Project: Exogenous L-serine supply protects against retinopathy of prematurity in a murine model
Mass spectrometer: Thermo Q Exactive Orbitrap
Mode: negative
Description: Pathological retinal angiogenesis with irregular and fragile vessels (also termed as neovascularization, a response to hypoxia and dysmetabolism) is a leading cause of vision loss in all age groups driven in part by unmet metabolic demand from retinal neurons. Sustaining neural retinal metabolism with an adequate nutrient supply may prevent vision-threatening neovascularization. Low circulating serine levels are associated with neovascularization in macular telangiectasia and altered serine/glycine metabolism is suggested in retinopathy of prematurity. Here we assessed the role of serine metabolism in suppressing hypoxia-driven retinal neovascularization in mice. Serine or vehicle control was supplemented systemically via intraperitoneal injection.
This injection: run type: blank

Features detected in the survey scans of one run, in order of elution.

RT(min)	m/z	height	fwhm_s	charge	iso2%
3.82	227.092	1.1e4	23	-	-
3.82	83.010	1.0e4	12	-	-
3.82	231.087	9.9e3	15	-	-
3.82	115.938	8.7e3	13	-	-
3.84	236.093	1.5e4	12	-	-
3.84	293.890	1.2e4	19	-	-
3.84	280.130	1.1e4	11	-	-
3.84	146.047	1.0e4	41	-	-
3.84	158.058	1.0e4	16	-	-
3.84	102.008	8.0e3	8	-	-
3.84	190.097	7.9e3	16	-	-
3.86	260.114	8.5e3	8	-	-
3.88	208.933	1.2e4	33	-	-
3.88	174.961	1.0e4	12	-	-
3.88	174.085	9.5e3	7	-	-
3.90	178.080	1.3e4	135	-	-
3.90	191.106	1.0e4	28	-	-
3.90	115.594	1.0e4	22	-	-
3.90	145.014	9.0e3	9	-	-
3.93	186.085	1.1e4	18	-	-
3.93	222.081	1.1e4	43	-	-
3.93	165.018	9.3e3	8	-	-
3.93	85.003	9.0e3	20	-	-
4.00	144.019	1.3e4	73	-	-
4.00	294.110	1.2e4	8	-	-
4.00	93.019	1.1e4	17	-	-
4.00	86.032	7.2e3	15	-	-
4.00	132.083	7.2e3	15	-	-
4.00	220.145	7.1e3	24	-	-
4.02	107.015	2.7e4	20	-	-
4.02	93.000	1.9e4	22	-	-
4.02	93.018	1.5e4	16	-	-
4.02	256.094	1.1e4	10	-	-
4.02	157.336	1.0e4	93	-	-
4.02	471.117	8.1e3	16	-	-
4.05	92.020	1.9e4	19	-	-
4.05	135.944	1.4e4	56	-	-
4.05	178.097	9.3e3	20	-	-
4.07	148.086	8.3e3	19	-	-
4.09	134.046	2.8e4	70	-	-
4.09	327.190	1.3e4	45	-	-
4.09	254.115	1.1e4	39	-	-
4.09	103.029	1.0e4	9	-	-
4.09	109.019	1.0e4	93	-	-
4.09	109.060	9.3e3	26	-	-
4.09	187.244	7.8e3	21	-	-
4.09	256.119	7.4e3	10	-	-
4.11	136.014	1.6e4	75	-	-
4.11	134.062	1.4e4	52	-	-
4.11	109.003	1.3e4	71	-	-
4.11	69.927	1.3e4	85	-	-
4.11	198.863	1.0e4	16	-	-
4.11	245.078	8.7e3	9	-	-
4.11	158.058	8.3e3	9	-	-
4.11	180.040	8.2e3	10	-	-
4.13	197.966	2.6e4	75	-	-
4.13	187.107	1.5e4	45	-	-
4.13	97.003	1.4e4	26	-	-
4.13	72.992	9.8e3	13	-	-
4.13	247.094	7.6e3	12	-	-
4.16	132.029	6.8e3	14	-	-
4.20	134.062	1.2e4	9	-	-
4.20	226.565	7.0e3	15	-	-
4.22	75.007	1.8e4	36	-	-
4.22	78.396	1.4e4	55	-	-
4.22	91.013	8.1e3	16	-	-
4.22	100.696	7.0e3	10	-	-
4.24	327.179	3.2e4	36	-	-
4.24	157.085	1.5e4	69	-	-
4.24	183.010	1.2e4	117	-	-
4.24	265.119	1.1e4	10	-	-
4.24	254.219	1.0e4	32	-	-
4.24	575.423	1.0e4	8	-	-
4.24	69.928	1.0e4	9	-	-
4.24	280.094	8.9e3	12	-	-
4.24	284.125	8.6e3	9	-	-
4.26	144.047	2.5e4	26	-	-
4.26	265.147	2.2e4	53	-	-
4.26	117.927	1.3e4	99	-	-
4.26	88.501	1.2e4	82	-	-
4.26	335.901	1.0e4	16	-	-
4.26	141.029	9.7e3	8	-	-
4.26	201.096	7.6e3	8	-	-
4.26	76.956	7.1e3	21	-	-
4.29	499.148	2.7e4	68	-	-
4.29	226.091	1.1e4	28	-	-
4.29	205.831	1.1e4	14	-	-
4.29	353.214	9.0e3	36	-	-
4.29	290.115	8.2e3	11	-	-
4.31	192.014	1.8e4	20	-	-
4.31	153.029	1.2e4	21	-	-
4.31	86.032	1.1e4	16	-	-
4.31	129.091	8.8e3	20	-	-
4.33	214.091	1.4e4	65	-	-
4.33	204.051	9.6e3	18	-	-
4.35	217.091	1.1e4	21	-	-
4.35	82.048	8.2e3	11	-	-
4.35	143.070	8.2e3	8	-	-
4.35	109.060	7.9e3	30	-	-
4.37	94.963	2.0e4	11	-	-
4.37	85.039	1.3e4	93	-	-
4.37	100.984	1.3e4	34	-	-
4.37	281.114	1.3e4	29	-	-
4.37	132.030	1.1e4	16	-	-
4.37	271.094	1.0e4	11	-	-
4.37	906.248	8.8e3	65	-	-
4.37	153.077	8.1e3	12	-	-
4.40	309.152	9.7e3	22	-	-
4.40	108.046	9.3e3	9	-	-
4.42	311.294	1.4e4	72	-	-
4.42	183.030	1.2e4	38	-	-
4.42	103.029	1.0e4	30	-	-
4.42	191.106	9.0e3	5	-	-
4.42	97.051	6.6e3	8	-	-
4.46	279.232	1.8e4	96	-	-
4.46	267.232	1.7e4	60	-	-
4.46	313.174	1.4e4	63	-	-
4.46	401.076	1.3e4	15	-	-
4.46	299.147	1.3e4	69	-	-
4.46	176.928	1.2e4	60	-	-
4.46	293.178	9.8e3	13	-	-
4.48	513.163	2.0e4	36	-	-
4.48	78.396	1.8e4	46	-	-
4.48	323.167	1.5e4	52	-	-
4.51	95.060	2.6e4	141	-	-
4.51	189.040	1.3e4	52	-	-
4.51	163.069	1.3e4	100	-	-
4.51	188.064	1.1e4	29	-	-
4.53	94.962	2.3e4	188	-	-
4.53	217.108	1.7e4	28	-	-
4.53	108.044	1.5e4	94	-	-
4.53	254.115	1.4e4	12	-	-
4.53	143.081	1.3e4	25	-	-
4.53	245.114	1.2e4	93	-	-
4.53	204.123	1.2e4	14	-	-
4.53	120.031	1.1e4	18	-	-
4.53	72.008	1.0e4	18	-	-
4.53	168.080	9.8e3	33	-	-
4.53	575.427	9.4e3	9	-	-
4.53	255.158	9.2e3	54	-	-
4.53	215.056	7.4e3	9	-	-
4.53	162.085	7.1e3	11	-	-
4.55	134.863	1.6e4	95	-	-
4.55	296.125	1.3e4	24	-	-
4.55	115.594	1.1e4	50	-	-
4.55	684.801	1.0e4	8	-	-
4.55	293.890	9.6e3	22	-	-
4.55	150.000	9.5e3	13	-	-
4.55	204.933	9.0e3	39	-	-
4.55	198.990	8.1e3	20	-	-
4.55	226.564	7.4e3	18	-	-
4.55	185.065	7.3e3	9	-	-
4.57	259.093	1.7e4	20	-	-
4.57	257.238	1.6e4	56	-	-
4.57	202.108	1.3e4	33	-	-
4.57	258.098	1.3e4	14	-	-
4.57	153.076	1.1e4	10	-	-
4.57	828.613	1.0e4	9	-	-
4.57	83.043	9.4e3	22	-	-
4.59	195.904	1.2e4	56	-	-
4.59	183.051	9.7e3	20	-	-
4.59	277.143	8.9e3	12	-	-
4.62	130.930	1.7e4	67	-	-
4.62	205.831	9.3e3	14	-	-
4.62	119.039	7.7e3	34	-	-
4.64	143.070	8.9e3	14	-	-
4.66	258.920	1.5e4	132	-	-
4.66	83.010	1.0e4	13	-	-
4.66	213.096	9.2e3	16	-	-
4.66	216.051	9.0e3	17	-	-
4.66	194.092	8.8e3	10	-	-
4.66	186.085	8.5e3	8	-	-
4.68	906.248	9.7e3	64	-	-
4.68	156.030	9.6e3	14	-	-
4.70	103.039	1.3e4	35	-	-
4.70	128.940	1.1e4	12	-	-
4.72	165.040	2.1e4	109	-	-
4.72	134.062	1.4e4	21	-	-
4.72	93.019	1.3e4	20	-	-
4.72	256.094	1.3e4	78	-	-
4.72	174.085	1.3e4	70	-	-
4.72	125.053	1.1e4	56	-	-
4.72	115.938	9.9e3	12	-	-
4.72	129.091	8.9e3	8	-	-
4.72	180.040	8.5e3	10	-	-
4.75	94.996	2.3e4	39	-	-
4.75	126.066	1.4e4	20	-	-
4.75	153.029	1.2e4	30	-	-
4.75	196.971	1.0e4	16	-	-
4.75	233.983	9.8e3	26	-	-
4.75	128.034	9.7e3	26	-	-
4.77	114.018	2.3e4	73	-	-
4.77	155.045	1.1e4	13	-	-
4.79	195.087	1.2e4	121	-	-
4.79	211.080	1.0e4	20	-	-
4.79	143.047	9.3e3	13	-	-
4.79	279.110	9.1e3	14	-	-
4.79	108.046	8.6e3	11	-	-
4.79	309.120	6.0e3	14	-	-
4.81	258.109	1.0e4	11	-	-
4.81	277.143	8.3e3	9	-	-
4.81	219.099	8.3e3	8	-	-
4.81	135.969	8.0e3	11	-	-
4.81	132.083	7.0e3	20	-	-
4.81	91.044	6.9e3	11	-	-
4.81	129.032	6.0e3	9	-	-
4.83	283.130	7.7e3	10	-	-
4.86	121.003	1.2e4	98	-	-
4.86	178.097	1.2e4	39	-	-
4.86	100.695	1.1e4	40	-	-
4.86	293.890	7.9e3	20	-	-
4.86	76.981	6.5e3	12	-	-
4.88	136.990	1.4e4	14	-	-
4.88	130.027	8.8e3	13	-	-
4.88	192.051	8.2e3	17	-	-
4.92	97.003	1.1e4	8	-	-
4.92	129.091	1.1e4	22	-	-
4.96	94.963	2.1e4	26	-	-
4.96	105.032	1.4e4	25	-	-
4.96	198.864	1.1e4	13	-	-
4.96	156.030	1.0e4	7	-	-
4.96	162.041	1.0e4	85	-	-
4.96	277.000	9.0e3	20	-	-
4.99	92.032	3.5e4	150	-	-
4.99	107.015	3.4e4	22	-	-
4.99	234.098	2.3e4	14	-	-
4.99	107.055	2.2e4	14	-	-
4.99	219.087	1.8e4	29	-	-
4.99	214.091	1.6e4	86	-	-
4.99	147.074	1.3e4	30	-	-
4.99	209.057	1.3e4	11	-	-
4.99	305.125	1.3e4	13	-	-
4.99	206.103	1.2e4	21	-	-
4.99	259.094	1.1e4	38	-	-
4.99	148.086	1.1e4	33	-	-
4.99	189.040	1.1e4	55	-	-
4.99	291.110	1.1e4	11	-	-
4.99	258.098	1.1e4	30	-	-
4.99	83.038	8.4e3	17	-	-
5.01	84.798	1.7e4	24	-	-
5.01	73.028	1.6e4	12	-	-
5.01	203.833	1.5e4	62	-	-
5.01	208.933	1.3e4	21	-	-
5.01	327.189	1.2e4	24	-	-
5.01	143.070	1.2e4	13	-	-
5.01	629.338	1.2e4	32	-	-
5.01	74.023	1.1e4	27	-	-
5.01	226.564	8.9e3	37	-	-
5.01	245.078	7.7e3	9	-	-
5.03	296.125	1.3e4	38	-	-
5.03	244.083	1.2e4	94	-	-
5.03	103.029	1.2e4	76	-	-
5.03	227.092	9.6e3	8	-	-
5.03	284.125	8.6e3	16	-	-
5.05	189.088	3.2e4	94	-	-
5.05	99.055	1.3e4	56	-	-
5.05	226.091	1.1e4	29	-	-
5.05	273.109	1.1e4	11	-	-
5.05	575.394	1.1e4	9	-	-
5.05	96.019	1.1e4	95	-	-
5.05	132.029	7.4e3	13	-	-
5.07	175.097	1.5e4	94	-	-
5.07	163.111	1.2e4	134	-	-
5.07	97.051	9.0e3	13	-	-
5.12	195.904	1.2e4	37	-	-
5.12	187.107	1.1e4	41	-	-
5.16	235.072	1.4e4	38	-	-
5.16	153.065	1.3e4	214	-	-
5.16	201.096	8.2e3	8	-	-
5.18	285.270	2.2e4	25	-	-
5.18	150.996	1.1e4	22	-	-
5.18	233.983	9.9e3	23	-	-
5.18	187.243	7.4e3	49	-	-
5.21	183.030	1.1e4	14	-	-
5.21	82.048	6.5e3	14	-	-
5.23	221.029	1.5e4	14	-	-
5.23	205.108	1.4e4	49	-	-
5.23	100.984	1.1e4	51	-	-
5.23	132.030	1.1e4	26	-	-
5.23	341.205	1.0e4	23	-	-
5.23	234.920	9.9e3	41	-	-
5.23	309.152	9.8e3	9	-	-
5.23	221.103	9.3e3	23	-	-
5.23	197.992	9.3e3	15	-	-
5.23	109.060	8.7e3	111	-	-
5.23	157.337	7.4e3	12	-	-
5.25	107.055	3.3e4	61	-	-
5.25	150.049	1.1e4	26	-	-
5.25	217.091	1.0e4	11	-	-
5.25	188.064	9.6e3	18	-	-
5.28	153.029	1.5e4	24	-	-
5.28	100.003	1.2e4	14	-	-
5.28	279.110	1.1e4	14	-	-
5.28	178.097	1.1e4	22	-	-
5.28	204.051	9.1e3	8	-	-
5.28	231.087	8.4e3	18	-	-
5.28	115.594	8.3e3	18	-	-
5.30	107.015	2.4e4	20	-	-
5.30	94.963	2.0e4	18	-	-
5.30	401.076	1.7e4	15	-	-
5.30	294.110	1.3e4	26	-	-
5.30	284.125	1.1e4	15	-	-
5.30	188.020	1.1e4	15	-	-
5.30	205.831	1.0e4	15	-	-
5.30	193.108	7.1e3	10	-	-
5.30	168.080	6.9e3	15	-	-
5.32	121.028	1.6e4	27	-	-
5.32	232.119	6.8e3	11	-	-
5.37	159.885	3.2e4	23	-	-
5.37	107.055	2.5e4	14	-	-
5.37	223.871	2.3e4	5	-	-
5.37	258.109	1.0e4	24	-	-
5.37	146.047	7.9e3	12	-	-
5.37	143.047	7.4e3	22	-	-
5.37	261.109	6.3e3	12	-	-
5.39	238.072	1.3e4	9	-	-
5.39	236.093	1.2e4	40	-	-
5.39	144.019	1.2e4	65	-	-
5.39	120.031	1.1e4	33	-	-
5.39	213.096	9.7e3	11	-	-
5.39	157.058	8.5e3	20	-	-
5.39	201.096	8.2e3	24	-	-
5.39	93.019	7.7e3	24	-	-
5.39	156.030	7.7e3	16	-	-
5.39	271.094	7.2e3	19	-	-
5.41	249.889	8.1e3	5	-	-
5.41	108.046	7.1e3	15	-	-
5.44	575.393	7.1e3	8	-	-
5.44	162.053	6.8e3	6	-	-
5.46	161.912	2.4e4	8	-	-
5.46	162.938	2.1e4	12	-	-
5.46	94.996	1.7e4	12	-	-
5.46	243.898	9.1e3	12	-	-
5.46	238.057	8.3e3	11	-	-
5.46	224.068	6.6e3	9	-	-
5.46	220.177	6.1e3	15	-	-
5.48	339.926	1.8e4	15	-	-
5.48	396.145	9.3e3	11	-	-
5.48	163.097	7.8e3	9	-	-
5.50	135.988	3.4e4	13	-	-
5.50	152.918	2.7e4	15	-	-
5.50	231.942	2.4e4	12	-	-
5.50	235.974	1.2e4	20	-	-
5.50	252.073	1.2e4	12	-	-
5.50	251.821	1.0e4	9	-	-
5.52	210.924	2.0e4	10	-	-
5.52	129.054	1.5e4	33	-	-
5.52	279.083	1.2e4	17	-	-
5.52	277.000	1.2e4	39	-	-
5.52	120.993	1.1e4	7	-	-
5.52	99.001	1.0e4	9	-	-
5.52	129.091	9.3e3	24	-	-
5.52	313.173	6.3e3	11	-	-
5.55	269.114	3.4e4	5	-	-
5.55	104.016	2.4e4	16	-	-
5.55	222.062	2.2e4	15	-	-
5.55	253.119	1.8e4	48	-	-
5.55	78.396	1.7e4	14	-	-
5.55	244.119	1.7e4	32	-	-
5.55	268.094	1.6e4	15	-	-
5.55	87.007	1.4e4	19	-	-
5.55	222.081	1.4e4	90	-	-
5.55	88.502	1.4e4	15	-	-
5.55	134.062	1.4e4	45	-	-
5.55	69.928	1.4e4	34	-	-
5.55	174.085	1.3e4	22	-	-
5.55	100.695	1.2e4	77	-	-
5.55	276.099	1.1e4	58	-	-
5.55	575.423	1.1e4	8	-	-
5.55	236.077	1.1e4	19	-	-
5.55	277.999	1.1e4	13	-	-
5.55	161.053	9.5e3	41	-	-
5.55	115.594	9.2e3	72	-	-
5.55	256.067	9.2e3	13	-	-
5.55	143.081	9.1e3	18	-	-
5.57	267.885	1.7e4	15	-	-
5.57	176.954	9.1e3	10	-	-
5.57	91.012	6.1e3	11	-	-
5.59	313.929	3.5e4	25	-	-
5.59	265.887	1.6e4	15	-	-
5.59	257.934	1.3e4	12	-	-
5.61	87.044	2.8e4	28	-	-
5.61	84.800	1.4e4	28	-	-
5.61	293.125	9.6e3	10	-	-
5.63	204.999	3.5e4	257	-	-
5.63	160.086	1.6e4	25	-	-
5.63	249.088	1.3e4	90	-	-
5.63	188.064	1.2e4	18	-	-
5.63	85.039	1.2e4	17	-	-
5.63	184.069	1.0e4	21	-	-
5.63	248.114	1.0e4	14	-	-
5.63	280.094	9.7e3	41	-	-
5.63	157.336	9.5e3	38	-	-
5.63	239.067	9.4e3	33	-	-
5.63	231.087	9.1e3	11	-	-
5.63	202.080	8.2e3	9	-	-
5.65	158.058	7.4e3	9	-	-
5.65	83.043	7.1e3	12	-	-
5.70	235.072	1.3e4	68	-	-
5.70	254.103	9.7e3	35	-	-
